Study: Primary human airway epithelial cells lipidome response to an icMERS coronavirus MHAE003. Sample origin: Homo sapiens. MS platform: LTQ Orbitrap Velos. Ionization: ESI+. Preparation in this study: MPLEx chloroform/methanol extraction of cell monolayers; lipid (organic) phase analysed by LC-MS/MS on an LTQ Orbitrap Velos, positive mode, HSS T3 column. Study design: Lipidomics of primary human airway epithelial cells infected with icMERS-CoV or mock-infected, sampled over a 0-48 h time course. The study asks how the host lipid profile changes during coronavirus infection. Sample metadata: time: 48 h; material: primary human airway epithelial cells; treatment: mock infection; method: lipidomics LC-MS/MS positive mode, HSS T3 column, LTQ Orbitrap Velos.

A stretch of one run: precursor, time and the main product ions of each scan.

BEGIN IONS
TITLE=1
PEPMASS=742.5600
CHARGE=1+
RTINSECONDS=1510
310.2821 100
309.2788 90
311.2852 60
133.0858 18
283.2632 9
134.0891 5
184.0731 3
117.0545 3
177.1127 2
90.0630 2
END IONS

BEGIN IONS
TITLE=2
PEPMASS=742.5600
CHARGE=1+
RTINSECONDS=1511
725.7506 100
724.7561 11
726.4132 7
END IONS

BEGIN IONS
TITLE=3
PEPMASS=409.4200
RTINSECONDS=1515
391.4638 100
140.1671 70
392.4609 22
373.4389 11
353.3380 10
287.3325 6
351.4282 5
123.1375 4
149.0928 3
367.4419 3
END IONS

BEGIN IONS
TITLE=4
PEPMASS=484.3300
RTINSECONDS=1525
466.5228 100
465.5456 31
467.5610 6
464.5193 5
421.4993 3
423.4833 3
END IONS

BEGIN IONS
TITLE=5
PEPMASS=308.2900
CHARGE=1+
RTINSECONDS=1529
206.2640 100
192.1399 68
111.0060 65
97.1352 59
220.2774 55
164.1646 49
83.1163 37
138.1679 28
147.1553 24
124.1596 18
END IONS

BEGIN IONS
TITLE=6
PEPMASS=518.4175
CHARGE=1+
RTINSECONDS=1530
406.4337 100
500.5872 40
321.4004 38
444.4790 38
501.4994 35
458.5606 19
149.0992 15
441.4857 14
473.4946 10
209.2403 6
END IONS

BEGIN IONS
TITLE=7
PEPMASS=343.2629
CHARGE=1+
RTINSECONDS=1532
217.1223 100
343.2622 62
287.1643 33
189.0911 24
269.1535 16
282.3157 9
188.0830 8
231.1016 8
325.2166 7
312.3261 5
END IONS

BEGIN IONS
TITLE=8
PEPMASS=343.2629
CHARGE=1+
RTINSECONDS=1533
287.2328 100
217.1508 91
325.3285 26
189.1179 12
217.7735 9
326.3697 4
269.2383 3
231.2025 2
END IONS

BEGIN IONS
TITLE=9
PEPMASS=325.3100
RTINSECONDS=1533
325.3070 100
109.1012 31
95.0856 30
123.1169 28
105.0335 27
97.1012 23
205.1012 14
137.1324 13
111.1169 13
149.1324 11
END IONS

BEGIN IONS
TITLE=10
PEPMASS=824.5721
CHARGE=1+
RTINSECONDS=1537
807.7678 100
171.2194 47
487.5135 12
431.4479 7
199.2272 7
806.4017 6
531.5392 6
359.3761 4
475.5576 3
END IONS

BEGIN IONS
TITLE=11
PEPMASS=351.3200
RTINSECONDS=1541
109.1341 100
294.2945 54
137.1592 41
295.3682 37
189.2258 32
149.1413 26
249.2455 26
127.1205 22
197.2327 20
179.1767 15
END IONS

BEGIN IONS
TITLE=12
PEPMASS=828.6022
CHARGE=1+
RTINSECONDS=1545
227.2369 100
171.1972 20
811.7604 15
227.9314 7
810.7841 6
359.3699 5
303.2869 4
271.2613 4
END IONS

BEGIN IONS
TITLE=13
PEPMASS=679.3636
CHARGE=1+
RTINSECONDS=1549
567.5961 100
184.1328 92
647.6531 57
661.6535 42
574.7531 21
604.6818 17
662.7703 15
621.5650 15
558.7240 13
660.6853 12
END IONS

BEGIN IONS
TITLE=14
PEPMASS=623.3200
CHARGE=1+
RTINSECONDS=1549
566.4693 100
567.4425 42
565.5067 15
END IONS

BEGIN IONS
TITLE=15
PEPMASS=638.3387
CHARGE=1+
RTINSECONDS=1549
582.2462 100
526.1835 29
581.2417 12
100.1121 11
525.1801 9
393.0864 8
394.0892 7
337.0233 5
184.0737 3
470.1193 3
END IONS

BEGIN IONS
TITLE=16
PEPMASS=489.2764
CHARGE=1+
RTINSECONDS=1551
433.3976 100
471.5011 33
415.3813 15
359.3433 5
434.3805 3
END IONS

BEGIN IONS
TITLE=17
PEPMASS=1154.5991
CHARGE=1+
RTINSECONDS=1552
1137.8649 100
940.8492 76
1137.0002 76
1069.8339 31
815.7655 30
1110.9432 30
1054.0822 28
1094.2408 25
871.0389 23
734.3890 23
END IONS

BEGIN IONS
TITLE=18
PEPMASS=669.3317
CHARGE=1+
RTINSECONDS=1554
613.2695 100
369.1826 68
669.3320 42
557.2068 35
181.0260 10
301.1566 9
313.1202 7
501.1440 4
245.0937 4
283.1094 3
END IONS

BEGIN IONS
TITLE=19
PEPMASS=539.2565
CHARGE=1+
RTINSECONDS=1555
483.3218 100
521.5698 63
159.0814 41
522.5328 32
231.1513 27
253.1665 13
175.0838 13
283.3422 10
520.7045 7
131.0836 4
END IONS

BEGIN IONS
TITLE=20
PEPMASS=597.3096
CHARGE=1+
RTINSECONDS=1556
579.6058 100
541.4027 93
578.5839 92
540.3741 36
537.6047 25
539.6517 23
580.6234 21
341.3311 17
551.6371 13
534.6251 12
END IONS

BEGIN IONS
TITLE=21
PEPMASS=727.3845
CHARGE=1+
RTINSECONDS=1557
669.3316 100
613.2701 94
543.4019 34
369.1826 27
544.4086 16
557.2067 13
146.9819 9
313.1207 5
628.5276 5
543.4915 5
END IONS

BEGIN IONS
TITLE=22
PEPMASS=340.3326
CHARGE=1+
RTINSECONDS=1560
311.7016 100
167.1580 60
283.8438 58
250.8782 57
310.6788 51
224.0290 50
299.2487 47
END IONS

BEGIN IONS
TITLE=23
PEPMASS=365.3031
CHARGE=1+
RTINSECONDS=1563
97.1053 100
295.3463 25
165.2020 25
243.2687 19
95.1155 16
155.1654 15
231.2527 13
207.2509 12
263.2977 10
237.2719 9
END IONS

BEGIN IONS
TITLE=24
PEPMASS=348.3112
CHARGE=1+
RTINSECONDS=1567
331.4051 100
151.1489 89
290.3207 30
133.1376 27
303.3655 24
285.1998 23
149.1629 21
237.2289 17
312.7855 17
316.3933 17
END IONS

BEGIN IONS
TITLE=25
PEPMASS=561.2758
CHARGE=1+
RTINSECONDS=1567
543.5956 100
449.5117 45
542.5995 39
503.5759 23
501.6118 21
515.5602 20
550.0639 17
525.5497 17
544.5656 16
227.2427 14
END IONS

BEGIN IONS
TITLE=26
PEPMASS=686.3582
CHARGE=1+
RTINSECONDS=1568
574.5999 100
626.7367 77
668.7164 24
651.7726 20
669.7173 16
431.2587 14
514.5554 12
489.6807 10
667.8108 8
573.6465 8
END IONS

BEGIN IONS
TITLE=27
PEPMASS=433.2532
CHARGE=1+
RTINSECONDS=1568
235.2224 100
131.1505 30
415.5023 14
313.3785 12
235.8596 10
400.4719 4
195.1536 4
355.3113 3
157.1023 3
311.3412 2
END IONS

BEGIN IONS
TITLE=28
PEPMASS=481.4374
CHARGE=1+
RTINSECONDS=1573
425.4563 100
421.5033 85
445.5410 85
464.5635 78
407.4926 61
435.5280 54
422.4812 37
408.4698 24
123.1101 24
437.5234 21
END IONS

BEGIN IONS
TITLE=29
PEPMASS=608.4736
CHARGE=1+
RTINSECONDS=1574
591.6578 100
590.7193 13
592.2693 6
561.7294 5
310.1979 2
495.5924 2
END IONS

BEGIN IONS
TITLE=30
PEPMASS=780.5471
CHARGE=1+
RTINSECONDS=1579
763.7632 100
721.7299 78
171.1636 66
762.9856 29
597.6922 18
762.0638 12
171.8034 10
721.0950 10
228.0424 10
431.4169 8
END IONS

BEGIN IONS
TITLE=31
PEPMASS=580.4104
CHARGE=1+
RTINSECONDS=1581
496.5345 100
524.5594 22
562.5744 12
497.3053 7
376.4421 2
440.5205 2
478.5800 2
END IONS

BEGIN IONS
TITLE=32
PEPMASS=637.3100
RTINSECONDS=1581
581.2426 100
637.3052 32
525.1806 25
393.0862 7
184.0732 5
301.2119 4
313.2050 3
369.2314 3
295.1941 3
END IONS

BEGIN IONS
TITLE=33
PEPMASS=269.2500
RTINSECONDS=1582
251.3138 100
251.9303 15
157.1649 5
123.0797 3
165.0496 2
END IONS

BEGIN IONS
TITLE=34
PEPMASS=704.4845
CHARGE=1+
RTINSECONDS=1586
184.1180 100
686.7261 14
687.7171 6
685.7872 5
591.7260 5
646.6539 4
592.7284 4
668.8263 2
669.7059 2
645.6224 2
END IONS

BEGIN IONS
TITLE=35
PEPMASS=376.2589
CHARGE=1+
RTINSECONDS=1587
302.3705 100
331.3924 44
169.2088 30
209.2322 28
221.1206 23
131.1551 22
135.0697 22
295.3602 18
332.7503 17
END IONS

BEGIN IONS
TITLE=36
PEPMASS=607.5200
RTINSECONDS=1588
495.5593 100
590.7123 46
560.7087 27
589.6932 16
383.4016 12
494.6862 6
496.2537 6
487.7026 4
517.5742 4
551.5384 4
END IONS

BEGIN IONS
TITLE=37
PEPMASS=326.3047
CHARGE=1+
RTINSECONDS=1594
326.3087 100
267.2680 85
298.3106 58
109.1012 41
95.0856 39
97.1012 30
123.1167 19
111.1169 11
308.2944 11
249.2575 10
END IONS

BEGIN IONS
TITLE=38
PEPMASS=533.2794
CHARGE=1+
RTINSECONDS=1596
405.4621 100
524.3419 42
515.5762 30
525.0372 10
514.6125 10
311.3747 9
475.5327 6
473.5766 5
516.5802 5
END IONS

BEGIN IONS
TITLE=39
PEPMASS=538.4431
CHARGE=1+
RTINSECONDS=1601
426.4860 100
521.4619 82
520.7554 61
505.3304 26
314.3076 9
493.6011 9
283.2074 7
281.2227 6
478.5452 6
427.3877 5
END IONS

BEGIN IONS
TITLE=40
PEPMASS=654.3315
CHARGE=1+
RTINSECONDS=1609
637.6526 100
636.7267 91
635.9884 34
397.4894 24
597.5600 24
594.6238 24
598.4691 21
541.5936 21
581.6761 20
580.7034 16
END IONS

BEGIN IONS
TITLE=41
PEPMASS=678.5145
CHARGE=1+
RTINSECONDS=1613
678.5150 100
646.4889 22
566.3894 13
184.0733 10
517.4102 5
573.4727 5
557.4780 5
631.5150 4
524.3912 3
470.4087 3
END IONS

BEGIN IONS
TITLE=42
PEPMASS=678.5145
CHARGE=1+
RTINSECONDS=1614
566.5344 100
646.7058 36
573.6681 14
517.5526 13
631.7908 12
557.6616 11
661.6960 9
603.6517 8
524.5835 6
567.1935 5
END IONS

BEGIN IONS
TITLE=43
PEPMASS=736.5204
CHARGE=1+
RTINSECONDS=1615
227.2891 100
719.6670 60
171.1676 40
718.7682 10
654.6405 4
487.4899 3
431.3106 3
717.7369 2
END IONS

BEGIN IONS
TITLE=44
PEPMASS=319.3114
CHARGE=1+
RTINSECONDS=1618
273.3222 100
249.3110 83
135.1663 71
302.2657 63
235.2852 57
137.1685 51
189.2183 48
150.0839 32
205.2222 18
121.1462 17
END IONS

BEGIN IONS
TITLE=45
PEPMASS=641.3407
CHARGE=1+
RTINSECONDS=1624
401.3416 100
193.1550 92
313.2776 53
521.4002 44
501.3945 36
399.4152 27
397.3360 17
295.2304 13
623.6498 13
503.5134 11
END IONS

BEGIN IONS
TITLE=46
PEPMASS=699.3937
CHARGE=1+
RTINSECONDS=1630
681.6603 100
601.8027 73
680.7057 66
657.5778 53
600.7828 50
639.8721 50
597.6667 45
682.6617 45
641.6583 43
656.2286 22
END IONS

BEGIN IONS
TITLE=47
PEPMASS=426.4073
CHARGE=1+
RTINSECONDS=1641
363.4325 100
296.6760 41
123.1671 30
364.2699 30
284.8869 29
382.7201 28
340.4079 23
END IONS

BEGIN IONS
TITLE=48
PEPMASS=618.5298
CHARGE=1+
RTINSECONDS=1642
618.5308 100
506.4053 39
464.4066 34
463.3993 24
351.2738 22
352.2816 10
336.1857 9
156.1382 5
489.4135 5
309.2764 5
END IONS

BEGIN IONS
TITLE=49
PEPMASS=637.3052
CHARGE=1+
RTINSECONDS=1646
581.2425 100
525.1801 36
393.0860 14
637.3041 13
337.0233 7
469.1173 4
END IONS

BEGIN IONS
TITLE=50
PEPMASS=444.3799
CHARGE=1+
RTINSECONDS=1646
311.2947 100
426.3390 10
427.3283 9
175.1156 6
167.0690 6
260.8150 6
110.9046 5
END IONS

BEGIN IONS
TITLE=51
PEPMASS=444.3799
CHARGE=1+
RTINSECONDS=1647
426.4897 100
427.4068 50
323.3030 25
399.3537 17
409.4797 14
388.4237 14
372.4039 10
386.4238 9
371.4068 8
324.3510 7
END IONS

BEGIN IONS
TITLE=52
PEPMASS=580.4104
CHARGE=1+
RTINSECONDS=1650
496.4914 100
562.5963 11
524.5236 11
497.1819 8
478.4843 2
END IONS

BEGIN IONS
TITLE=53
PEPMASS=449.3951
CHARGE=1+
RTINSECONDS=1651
431.5172 100
393.2729 18
239.2200 18
155.0607 17
432.4422 13
413.4683 11
133.1306 10
389.4787 8
405.4589 7
343.4193 7
END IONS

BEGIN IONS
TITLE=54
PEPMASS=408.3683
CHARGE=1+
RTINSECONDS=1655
391.4490 100
221.2546 34
250.3053 34
362.3959 27
266.2716 25
363.3800 19
249.2127 9
222.2137 9
406.4843 6
220.2442 5
END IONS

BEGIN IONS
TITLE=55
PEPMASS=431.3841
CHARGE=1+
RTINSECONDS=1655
244.2151 100
173.1927 28
228.2896 19
413.4525 18
311.3515 12
163.1675 10
245.2021 10
191.2431 7
293.2498 6
149.1658 5
END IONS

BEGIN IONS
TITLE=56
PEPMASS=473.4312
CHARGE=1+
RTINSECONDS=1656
455.5522 100
417.4141 54
456.4993 35
454.6841 9
437.5029 9
428.5038 8
353.4146 7
399.4534 5
247.2784 5
231.2272 5
END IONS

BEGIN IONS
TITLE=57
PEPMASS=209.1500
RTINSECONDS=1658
191.2074 100
149.1434 18
192.1032 15
95.1139 11
81.1102 7
165.1984 3
131.1491 3
152.1593 3
192.8594 2
END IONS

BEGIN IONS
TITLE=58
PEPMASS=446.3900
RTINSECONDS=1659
428.4593 100
429.4154 39
430.3086 16
427.4198 14
390.1880 13
324.3135 8
373.3940 6
401.3321 5
328.1542 5
345.3856 5
END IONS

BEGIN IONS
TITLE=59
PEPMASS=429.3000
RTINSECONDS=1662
411.4713 100
271.2920 56
341.1584 55
412.4562 29
355.4077 24
297.3719 17
319.0108 14
373.4128 12
309.3536 10
383.1051 9
END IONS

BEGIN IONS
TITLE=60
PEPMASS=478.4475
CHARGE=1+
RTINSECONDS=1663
460.5204 100
461.4564 49
459.5392 36
420.5092 13
415.4897 13
443.4899 9
422.4005 9
442.5077 8
446.3655 8
418.4496 8
END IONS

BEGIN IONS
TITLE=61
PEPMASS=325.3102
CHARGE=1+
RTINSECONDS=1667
325.3073 100
123.1168 49
109.1013 41
129.0911 31
95.0856 31
137.1324 25
97.1012 24
111.1169 20
157.1223 20
111.0806 18
END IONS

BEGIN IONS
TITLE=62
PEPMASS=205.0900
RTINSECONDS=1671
135.1161 100
149.1176 26
END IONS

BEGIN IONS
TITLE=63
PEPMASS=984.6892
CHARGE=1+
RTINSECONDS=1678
968.0009 100
967.0907 19
331.3717 15
487.4783 13
459.4990 10
769.6755 9
243.2589 8
503.5984 8
531.5056 7
965.9595 7
END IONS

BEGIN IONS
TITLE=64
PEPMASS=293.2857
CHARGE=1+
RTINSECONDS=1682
125.1553 100
167.1799 94
123.1262 93
153.1882 26
195.2505 22
81.1139 16
167.8229 11
153.9370 11
124.0478 10
END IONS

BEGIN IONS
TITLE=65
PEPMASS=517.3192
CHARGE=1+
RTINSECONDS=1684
499.5894 100
323.3151 96
321.2964 57
498.6733 29
461.5608 23
459.5511 19
457.4447 18
481.5842 16
433.4650 16
117.0936 14
END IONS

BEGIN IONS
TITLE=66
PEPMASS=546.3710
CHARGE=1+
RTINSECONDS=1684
529.5442 100
528.5850 79
459.4693 54
527.6428 34
489.6969 16
501.5702 14
483.6922 13
461.5334 13
487.5613 12
510.6191 11
END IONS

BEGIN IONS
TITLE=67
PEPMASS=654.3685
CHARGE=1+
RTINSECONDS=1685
637.5234 100
196.1964 64
636.8809 13
582.7584 8
195.1914 6
196.8120 6
582.0022 5
595.6626 4
591.7374 4
635.9031 4
END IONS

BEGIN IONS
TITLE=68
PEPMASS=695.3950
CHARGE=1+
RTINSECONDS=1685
102.1278 100
581.2791 20
353.1871 20
637.3419 17
525.2188 6
510.3694 3
165.0307 3
297.1264 3
END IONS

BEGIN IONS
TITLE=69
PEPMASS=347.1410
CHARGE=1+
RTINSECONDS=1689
291.2106 100
292.0027 12
207.2349 10
165.1674 7
123.1435 4
189.2285 4
235.2972 4
151.1714 4
179.2025 3
137.1035 3
END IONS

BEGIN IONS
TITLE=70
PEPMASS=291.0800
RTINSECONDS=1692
151.1942 100
274.2499 79
137.1565 54
263.2575 48
147.0017 32
149.1759 29
205.1943 26
138.1475 23
135.1573 22
197.2225 20
END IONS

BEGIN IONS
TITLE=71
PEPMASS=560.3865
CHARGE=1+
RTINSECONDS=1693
419.4344 100
542.5907 90
541.5797 49
543.5295 33
448.5396 19
461.4456 17
421.5098 17
497.5324 15
500.5592 15
460.5411 15
END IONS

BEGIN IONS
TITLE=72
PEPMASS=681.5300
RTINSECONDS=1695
594.5789 100
673.2491 40
663.7166 14
547.0079 7
664.8420 5
623.7042 4
645.4339 4
621.7440 4
629.3138 4
355.9521 4
END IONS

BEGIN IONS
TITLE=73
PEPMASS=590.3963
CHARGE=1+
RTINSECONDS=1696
573.5647 100
572.6315 82
132.1624 69
559.5304 42
478.5299 31
477.4951 25
571.8000 17
532.6085 14
505.3631 14
558.5938 12
END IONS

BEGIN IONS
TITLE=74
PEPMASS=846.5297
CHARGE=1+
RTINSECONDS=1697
210.2184 100
661.8220 66
637.5821 34
828.9602 17
227.2779 17
828.2157 8
761.5902 7
210.8418 7
253.3039 6
733.8759 5
END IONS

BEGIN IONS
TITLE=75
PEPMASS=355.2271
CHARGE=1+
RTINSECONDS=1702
115.1320 100
185.1610 40
269.3344 38
137.1595 26
326.6928 25
175.1325 24
153.1766 19
151.1702 14
266.9233 13
215.2414 11
END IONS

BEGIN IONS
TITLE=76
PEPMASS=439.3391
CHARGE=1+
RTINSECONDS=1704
383.3620 100
403.6545 54
382.4568 20
341.1347 18
253.2962 17
381.4546 14
281.1709 14
376.6540 10
405.3104 10
209.2179 10
END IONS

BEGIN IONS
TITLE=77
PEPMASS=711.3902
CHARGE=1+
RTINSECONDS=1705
653.5884 100
595.6533 24
693.7157 23
692.7505 19
694.5779 14
591.5635 14
637.7153 14
651.7886 12
652.7928 10
596.7371 8
END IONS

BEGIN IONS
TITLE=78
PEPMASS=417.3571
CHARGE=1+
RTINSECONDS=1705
361.2883 100
167.1749 57
399.4467 17
149.0979 13
131.0745 8
381.4279 6
307.3795 5
129.1114 4
119.0859 3
400.3937 3
END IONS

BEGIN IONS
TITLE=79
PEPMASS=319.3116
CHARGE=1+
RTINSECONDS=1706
151.1832 100
302.3004 94
189.1592 66
137.1692 58
165.8446 15
189.9875 11
150.1499 11
147.1853 11
162.1122 9
69.0519 8
END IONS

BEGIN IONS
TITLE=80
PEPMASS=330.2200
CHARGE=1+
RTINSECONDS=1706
313.2551 100
295.1970 46
246.2351 24
245.1273 22
253.3038 20
210.1874 17
288.3561 15
285.3391 14
123.1591 13
205.2411 13
END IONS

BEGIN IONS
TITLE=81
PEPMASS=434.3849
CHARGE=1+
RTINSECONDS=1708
417.4665 100
416.4990 75
399.3855 6
378.3949 6
376.3697 5
123.1045 5
334.4054 4
234.2973 4
374.2264 4
415.6845 3
END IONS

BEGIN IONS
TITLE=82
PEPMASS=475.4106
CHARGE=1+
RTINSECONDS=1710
419.3962 100
458.4589 59
402.4924 21
401.4911 12
420.0779 8
404.0868 7
361.3298 6
177.2010 6
123.1330 6
389.7151 5
END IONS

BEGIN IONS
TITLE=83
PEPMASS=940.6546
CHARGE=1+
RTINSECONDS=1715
227.1989 100
566.2859 47
199.1985 44
923.8594 27
923.1553 8
227.9663 5
584.3539 4
359.3544 4
487.4807 4
567.3224 3
END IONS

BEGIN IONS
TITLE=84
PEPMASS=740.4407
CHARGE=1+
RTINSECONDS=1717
653.5011 100
722.5485 72
455.4142 56
695.6272 39
723.6771 29
681.8312 27
680.7881 26
456.5032 22
639.6689 19
655.3621 17
END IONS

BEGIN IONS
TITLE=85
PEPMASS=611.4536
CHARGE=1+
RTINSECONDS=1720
356.0700 100
355.0699 73
285.0093 26
286.0096 21
221.0847 20
149.0447 19
299.0616 18
239.0949 15
300.0616 13
281.0505 11
END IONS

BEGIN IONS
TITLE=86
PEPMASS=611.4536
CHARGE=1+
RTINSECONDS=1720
594.6232 100
356.2057 26
355.2293 21
593.7382 8
595.4372 5
357.1187 5
578.1487 2
372.3271 2
376.4381 2
592.7554 2
END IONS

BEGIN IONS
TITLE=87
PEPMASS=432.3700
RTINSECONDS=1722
415.4437 100
414.4834 26
321.0684 3
387.4470 2
END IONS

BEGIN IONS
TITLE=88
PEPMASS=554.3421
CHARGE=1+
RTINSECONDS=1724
207.2203 100
519.4039 46
221.2138 23
536.5764 16
537.5410 14
325.3665 11
441.4378 10
311.3195 10
535.6060 8
117.1389 7
END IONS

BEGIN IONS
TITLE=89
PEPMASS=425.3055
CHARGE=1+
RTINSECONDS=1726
369.4072 100
219.2531 9
325.3788 8
285.2606 6
195.1953 4
313.3763 4
217.2520 3
233.2607 2
191.2210 2
END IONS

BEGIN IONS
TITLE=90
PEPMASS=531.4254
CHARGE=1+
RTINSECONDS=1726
419.3005 100
140.1071 61
265.1774 39
531.4267 27
377.3024 24
404.2769 10
377.2558 6
223.1301 2
END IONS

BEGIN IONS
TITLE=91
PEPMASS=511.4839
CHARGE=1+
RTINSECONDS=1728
493.4882 100
494.5648 31
427.4041 26
453.5519 23
385.3864 15
479.4560 14
451.4385 14
455.4848 13
503.1443 10
475.5342 10
END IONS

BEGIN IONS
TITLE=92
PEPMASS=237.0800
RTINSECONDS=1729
195.0363 100
116.9681 51
237.0835 13
134.9787 8
152.9893 2
END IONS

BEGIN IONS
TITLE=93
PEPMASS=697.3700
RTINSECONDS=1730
637.3047 100
102.1278 36
599.4999 14
577.5194 11
640.3770 9
103.1312 8
311.2947 7
525.1780 5
581.2405 5
641.3851 5
END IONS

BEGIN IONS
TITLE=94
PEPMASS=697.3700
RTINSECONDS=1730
637.5160 100
638.5515 20
640.6152 15
594.6150 9
679.7089 9
599.7016 8
678.6960 7
641.6486 5
595.5927 4
538.5344 4
END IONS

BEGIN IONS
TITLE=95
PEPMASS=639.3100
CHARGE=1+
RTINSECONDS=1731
639.3124 100
394.0896 11
393.0862 10
395.0918 5
337.0239 3
147.1170 2
338.0272 2
450.1516 2
582.2458 1
148.1201 1
END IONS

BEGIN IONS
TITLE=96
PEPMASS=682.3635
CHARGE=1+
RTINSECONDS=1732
638.5374 100
637.5159 49
665.6529 21
595.6982 17
664.7183 8
666.6259 7
596.7051 7
625.5760 5
598.3312 5
674.4675 5
END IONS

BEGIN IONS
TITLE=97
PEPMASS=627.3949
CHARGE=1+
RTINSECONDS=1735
609.6360 100
569.6415 96
514.5760 76
570.7007 49
515.5616 48
610.6331 37
567.6025 29
582.7159 28
571.6037 24
591.5461 16
END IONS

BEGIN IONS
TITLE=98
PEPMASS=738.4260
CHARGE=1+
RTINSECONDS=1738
721.6942 100
720.8086 52
639.6351 22
455.4887 22
719.8419 20
680.6459 20
653.5262 16
640.5955 14
638.5587 13
678.7501 13
END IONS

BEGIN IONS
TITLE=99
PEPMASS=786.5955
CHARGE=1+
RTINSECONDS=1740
769.7854 100
311.3625 70
184.0614 23
769.1766 19
443.4985 5
601.7162 4
770.5244 4
674.8419 3
184.7953 3
725.8157 3
END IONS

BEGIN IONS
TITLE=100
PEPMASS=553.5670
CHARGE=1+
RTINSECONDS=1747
535.6014 100
536.5046 29
493.4795 25
495.6042 18
521.6478 17
497.4501 16
479.5293 15
285.2495 14
534.8644 13
433.4189 10
END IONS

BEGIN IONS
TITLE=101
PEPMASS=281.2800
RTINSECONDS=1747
263.3270 100
207.2252 22
95.1287 18
223.2680 13
179.2123 12
111.1388 10
235.2913 9
221.2540 8
141.1706 8
165.1844 6
END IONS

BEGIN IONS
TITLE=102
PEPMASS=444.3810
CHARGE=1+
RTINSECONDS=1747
300.3257 100
426.4305 72
109.1012 44
296.3307 30
388.2094 28
325.3104 8
356.3493 7
188.1286 7
311.2933 5
370.3628 4
END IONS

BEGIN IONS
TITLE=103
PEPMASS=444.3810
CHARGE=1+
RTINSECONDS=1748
388.3611 100
386.4704 31
387.4771 22
384.4356 21
223.2564 14
381.4053 14
408.6571 13
398.4358 11
224.2607 11
318.3820 11
END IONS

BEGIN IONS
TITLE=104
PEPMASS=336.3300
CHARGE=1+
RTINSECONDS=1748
318.3895 100
319.3715 84
166.2009 17
152.1719 17
164.1961 16
276.2746 14
125.1499 12
138.1026 12
294.2792 10
109.1272 7
END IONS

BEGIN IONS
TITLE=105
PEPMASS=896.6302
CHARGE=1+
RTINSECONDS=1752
879.8450 100
878.6349 16
459.4491 14
811.7814 10
487.5268 9
503.4843 6
531.5712 6
809.8853 6
689.9501 5
271.3189 5
END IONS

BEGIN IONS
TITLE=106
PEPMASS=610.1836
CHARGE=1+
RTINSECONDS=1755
355.0699 100
285.0095 29
221.0842 25
299.0616 22
239.0948 16
149.0448 15
281.0510 10
415.0368 10
400.9846 10
418.9954 8
END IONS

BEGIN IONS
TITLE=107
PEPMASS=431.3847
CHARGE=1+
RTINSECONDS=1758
244.2003 100
413.4718 30
173.1710 24
227.2659 15
163.2108 14
244.8923 11
193.2393 10
229.1318 7
403.4625 7
175.1913 6
END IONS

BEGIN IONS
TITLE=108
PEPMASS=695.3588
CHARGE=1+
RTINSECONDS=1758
677.7859 100
635.7466 60
597.6807 53
676.8066 50
637.5794 36
639.5082 27
594.7208 22
636.7130 22
621.6137 19
678.7073 18
END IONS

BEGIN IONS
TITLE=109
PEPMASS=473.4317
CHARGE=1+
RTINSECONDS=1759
417.4751 100
237.2188 22
415.4953 22
454.7177 15
413.4514 15
123.0846 13
389.2959 12
445.6884 12
416.4524 9
418.4033 8
END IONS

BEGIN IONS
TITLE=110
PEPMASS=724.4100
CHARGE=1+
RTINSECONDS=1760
625.7432 100
706.7029 88
626.7462 51
639.6633 49
705.8020 49
637.6437 36
707.6866 28
664.7739 27
603.8275 24
665.7051 23
END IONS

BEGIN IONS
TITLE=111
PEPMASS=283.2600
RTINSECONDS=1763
227.2272 100
185.1965 91
266.2975 81
171.2032 81
157.1283 60
264.7167 52
248.3090 44
241.2600 31
139.1785 25
128.9649 24
END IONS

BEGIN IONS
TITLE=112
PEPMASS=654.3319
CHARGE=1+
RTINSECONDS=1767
637.5292 100
636.6347 57
635.6570 25
598.4359 20
609.6385 20
596.5947 18
594.5229 18
542.5909 17
597.6739 14
622.6318 10
END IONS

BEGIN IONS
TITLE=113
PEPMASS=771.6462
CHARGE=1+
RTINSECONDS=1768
753.6838 100
754.6464 51
711.7274 41
659.7769 26
713.7484 25
686.5599 24
739.7996 21
712.6870 20
673.7568 19
630.7797 17
END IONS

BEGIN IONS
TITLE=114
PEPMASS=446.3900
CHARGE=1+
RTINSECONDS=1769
428.4658 100
373.2356 49
429.4297 46
430.2093 30
317.2920 19
383.4539 17
390.4265 10
411.4848 10
386.4448 9
387.4039 9
END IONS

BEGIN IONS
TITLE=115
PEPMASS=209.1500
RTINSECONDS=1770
191.2183 100
163.2053 14
192.0958 12
147.1070 6
153.1719 5
111.1258 5
192.7745 4
131.0815 4
120.9896 3
133.1306 3
END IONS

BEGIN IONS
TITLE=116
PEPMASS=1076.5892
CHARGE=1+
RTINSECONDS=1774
1059.9169 100
759.6641 30
909.7028 26
1041.8607 25
741.6766 19
625.5941 17
1059.2173 15
341.3748 12
775.6399 11
325.2962 10
END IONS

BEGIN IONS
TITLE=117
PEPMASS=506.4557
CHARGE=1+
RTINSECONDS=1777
394.4796 100
281.3413 32
282.3525 22
395.1001 9
488.5730 5
490.6622 3
447.6567 2
END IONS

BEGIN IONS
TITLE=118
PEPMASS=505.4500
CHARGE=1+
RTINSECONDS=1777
505.4466 100
393.3212 31
281.1960 14
351.3233 5
239.1981 1
433.4016 1
490.4226 1
140.1070 1
END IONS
